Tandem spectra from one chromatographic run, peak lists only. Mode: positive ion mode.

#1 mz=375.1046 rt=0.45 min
Product m/z, height
84.0814, 278
85.0290, 186
86.0970, 232
87.0268, 1033
89.0426, 117
105.0008, 135
105.0372, 156
116.0710, 229
129.1026, 119
133.0320, 5508
149.0711, 760
195.0761, 119
197.0727, 168
243.0799, 4541
281.0956, 510
375.1044, 10000

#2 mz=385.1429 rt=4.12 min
Product m/z, height
124.0759, 1199
180.1020, 10000
303.1703, 3210

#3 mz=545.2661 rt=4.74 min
Product m/z, height
271.2057, 292
393.1517, 359
407.1674, 1285
409.1345, 306
409.1832, 3835
411.1630, 319
423.1622, 374
425.1765, 1448
427.1932, 9473
434.7165, 222
441.1689, 330
443.1881, 642
445.2033, 10000
459.1820, 788
462.2078, 373
463.2126, 3872
468.2188, 630
481.2285, 467
486.2288, 528
504.2410, 1091
522.2498, 881
530.2731, 376

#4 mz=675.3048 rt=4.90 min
Product m/z, height
122.0598, 248
180.1020, 10000
303.1707, 1108
305.1860, 398
345.1818, 309
383.1272, 7583
470.2654, 1327
581.1100, 226

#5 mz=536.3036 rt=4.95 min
Product m/z, height
87.0268, 467
133.0320, 3752
214.8659, 230
234.2347, 217
244.0430, 343
386.2679, 971
404.2815, 1454
427.1883, 275
518.2926, 1549
536.3027, 10000

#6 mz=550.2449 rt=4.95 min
Product m/z, height
81.0708, 448
105.0704, 302
159.1172, 705
355.2661, 444
395.1681, 365
397.1839, 305
405.1542, 415
407.1652, 1248
409.1823, 2893
427.1927, 6343
443.1859, 691
445.1413, 523
445.2032, 10000
463.2137, 3535
468.2203, 446
473.2006, 435
481.2273, 1270
486.2270, 424
491.2106, 367
509.2197, 7222
527.2345, 953
550.2426, 369

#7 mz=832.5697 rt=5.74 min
Product m/z, height
95.0860, 251
155.0103, 378
268.2635, 563
299.2580, 10000
379.2248, 599
422.2666, 2605
440.2771, 3328

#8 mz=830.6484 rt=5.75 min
Product m/z, height
299.2579, 609
351.9681, 216
357.2777, 441
358.2821, 298
437.1939, 1010
437.2646, 685
438.1968, 1125
438.2637, 630
438.3577, 10000
440.2772, 233

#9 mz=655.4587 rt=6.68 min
Product m/z, height
165.0917, 305
182.1436, 207
206.2318, 205
333.1522, 316
335.1670, 1740
336.1790, 721
337.1824, 10000
353.1760, 351
355.1932, 4441
373.2039, 521
378.2089, 1052
655.4676, 884

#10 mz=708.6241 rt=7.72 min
Product m/z, height
144.1021, 1924
267.8776, 450
280.2639, 2954
282.2798, 1202
308.2583, 1771
384.3452, 2476
390.3480, 682
392.3653, 523
393.3479, 1194
410.3741, 1390
418.1877, 541
434.3723, 545
452.3843, 3276
541.6799, 496
672.6027, 769
690.6097, 3357
708.6248, 10000

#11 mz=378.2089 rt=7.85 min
Product m/z, height
77.0251, 292
333.1518, 665
335.1677, 3564
337.1822, 10000
353.1784, 506
355.1927, 2666
369.2204, 365
378.2088, 924

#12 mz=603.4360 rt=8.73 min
Product m/z, height
77.9695, 829
81.8876, 187
89.9693, 284
103.9846, 420
116.9926, 663
131.0082, 536
159.0392, 251
159.1164, 194
173.0548, 218
226.2217, 222
236.2372, 1609
253.1174, 470
267.1330, 3562
323.1936, 248
324.2031, 3728
325.2109, 484
540.4777, 232
603.4339, 10000

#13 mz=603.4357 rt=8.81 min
Product m/z, height
77.9695, 525
89.9694, 220
92.9043, 112
103.9848, 546
116.9927, 698
131.0079, 437
159.0400, 232
165.0565, 130
173.0545, 242
174.0637, 156
213.0860, 250
227.1022, 156
237.1126, 132
253.1178, 238
267.1332, 3445
281.1469, 207
296.2085, 139
323.1946, 433
324.2038, 3467
325.2108, 380
594.9924, 132
603.4360, 10000

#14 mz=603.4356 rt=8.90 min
Product m/z, height
77.9693, 724
113.9496, 306
116.9927, 540
124.0706, 338
131.0078, 678
267.1328, 2744
324.2036, 4023
443.0525, 343
494.4960, 474
603.4352, 10000

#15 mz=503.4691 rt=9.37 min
Product m/z, height
164.0833, 2177
165.0911, 3635
205.1222, 580
430.3806, 10000

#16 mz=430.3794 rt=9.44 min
Product m/z, height
90.9772, 630
136.0885, 445
137.0964, 205
158.9641, 495
163.1120, 166
164.0833, 3611
165.0911, 7666
166.0946, 385
177.0910, 160
205.1224, 983
226.9516, 645
430.3804, 10000

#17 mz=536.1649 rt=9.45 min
Product m/z, height
91.0579, 974
149.0449, 2008
167.0555, 2278
221.0844, 426
223.0637, 446
225.0429, 497
239.0949, 754
281.0509, 1719
283.0304, 600
299.0616, 10000
344.9763, 1401
359.0284, 828
415.0367, 1227
503.1076, 450

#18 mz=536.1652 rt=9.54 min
Product m/z, height
91.0578, 948
149.0449, 2225
167.0555, 2446
221.0846, 356
223.0634, 359
225.0431, 543
239.0947, 939
281.0511, 1539
283.0306, 637
299.0616, 10000
344.9767, 1262
359.0281, 822
415.0364, 1035
503.1051, 498

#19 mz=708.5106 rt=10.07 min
Product m/z, height
88.0549, 248
283.9625, 228
327.0774, 1378
383.1413, 3142
439.2033, 5967
485.0875, 256
490.0326, 257
495.2659, 10000
551.3276, 5332
607.3914, 5581
663.4531, 4849
708.5091, 283

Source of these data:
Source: Mus musculus
MS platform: Q Exactive
Study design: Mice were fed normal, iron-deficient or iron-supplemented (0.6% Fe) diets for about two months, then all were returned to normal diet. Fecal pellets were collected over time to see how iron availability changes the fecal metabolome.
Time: day 96
Health: healthy
Treatment: iron-deficient diet
Material: feces
Diet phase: returned to normal diet
Extract: methanol-water (4:1)
Method: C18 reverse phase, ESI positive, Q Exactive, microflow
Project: 09182020 Mouse diet study microflow
